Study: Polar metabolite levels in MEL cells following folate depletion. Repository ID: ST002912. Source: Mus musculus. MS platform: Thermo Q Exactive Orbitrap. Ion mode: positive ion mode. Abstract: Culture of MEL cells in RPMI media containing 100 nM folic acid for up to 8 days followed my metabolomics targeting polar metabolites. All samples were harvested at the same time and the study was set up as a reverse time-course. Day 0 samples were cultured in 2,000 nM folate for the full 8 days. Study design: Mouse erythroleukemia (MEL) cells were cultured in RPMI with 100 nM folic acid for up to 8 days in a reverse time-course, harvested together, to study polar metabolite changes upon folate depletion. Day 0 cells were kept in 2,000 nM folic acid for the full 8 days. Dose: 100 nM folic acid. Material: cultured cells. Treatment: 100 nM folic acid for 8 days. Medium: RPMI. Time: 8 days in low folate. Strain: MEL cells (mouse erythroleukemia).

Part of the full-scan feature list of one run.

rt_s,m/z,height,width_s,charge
100,692.557,5.1e6,19,-
100,718.537,5.0e6,17,1
100,720.588,4.7e6,27,-
100,796.618,4.7e6,17,1
100,774.597,3.8e6,21,1
100,84.285,2.9e6,9,-
100,87.399,2.9e6,16,-
100,692.521,2.0e6,17,1
100,81.506,1.7e6,14,-
100,87.511,1.3e6,16,-
100,752.520,1.1e6,14,-
100,702.505,1.0e6,14,-
100,775.638,9.8e5,30,-
102,678.505,7.6e6,14,1
102,814.630,3.1e6,21,1
102,721.556,1.7e6,13,1
102,800.614,1.6e6,19,-
102,701.557,9.9e5,14,-
102,743.540,8.2e5,14,-
103,736.575,1.7e6,20,-
103,690.541,1.1e6,17,-
103,690.505,8.1e5,17,-
103,399.250,2.7e6,14,1
104,703.573,2.7e6,26,1
104,693.561,1.9e6,19,1
104,377.262,1.7e6,13,1
105,393.285,3.7e7,13,1
106,811.665,1.6e6,26,-
106,408.368,1.4e6,13,1
106,444.308,1.0e6,13,1
106,421.317,1.9e7,12,1
107,376.259,7.1e6,13,-
107,449.348,3.6e6,13,1
107,721.592,1.9e6,26,-
107,436.399,1.7e6,16,-
107,530.287,1.2e6,12,1
107,329.004,9.3e5,7,-
107,304.175,9.1e5,9,1
109,568.339,8.1e5,17,-
110,774.633,2.0e6,32,-
110,81.393,9.8e5,22,-
110,327.007,9.0e5,9,1
110,522.355,9.1e6,17,1
110,508.376,1.5e6,19,-
110,288.289,9.4e5,17,1
112,84.507,2.4e6,29,-
112,813.683,1.8e6,65,1
112,544.339,1.1e6,17,1
112,84.619,9.4e5,19,-
112,570.355,8.9e5,16,1
112,520.338,9.9e5,17,-
113,524.371,8.0e6,18,1
113,510.392,8.3e5,17,1
114,498.345,7.8e5,16,1
116,494.324,2.2e6,15,1
116,236.149,9.8e5,9,-
117,496.339,1.6e7,17,1
117,482.360,2.4e6,18,1
117,217.107,1.3e6,9,-
117,113.060,1.1e6,7,-
117,219.122,9.1e5,7,-
117,482.324,8.3e5,13,1
119,272.131,2.0e6,7,1
119,251.185,1.2e6,7,1
119,220.133,8.6e5,10,1
119,163.133,7.9e5,9,-
120,230.211,6.8e6,10,1
120,275.269,2.7e6,10,1
120,476.306,9.8e5,9,1
120,468.308,1.7e6,14,-
122,216.196,1.3e6,10,-
123,432.280,1.3e6,8,1
125,244.190,5.4e6,9,1
125,289.248,4.9e6,6,1
125,226.180,3.7e6,9,1
125,300.289,8.5e5,22,-
125,388.254,1.8e6,7,1
127,193.143,9.1e5,7,-
128,344.227,2.5e6,7,1
129,135.102,1.3e6,7,-
130,300.201,4.5e6,6,1
130,283.175,1.2e6,6,1
130,278.196,1.1e6,4,1
130,360.362,9.9e5,45,-
130,328.232,8.5e5,6,1
132,239.148,1.2e7,7,1
132,256.175,6.8e6,4,1
132,275.142,8.7e5,3,1
132,364.211,7.9e5,6,1
132,284.206,3.3e6,4,1
133,192.159,1.9e6,9,1
133,284.197,1.8e6,9,1
133,73.076,8.6e5,9,-
133,112.087,8.2e5,6,-
135,118.086,4.0e6,90,-
135,84.509,1.4e6,10,-
135,196.097,8.3e5,12,-
139,240.180,2.4e6,16,1
140,195.123,1.5e7,16,1
140,212.149,1.2e6,16,1
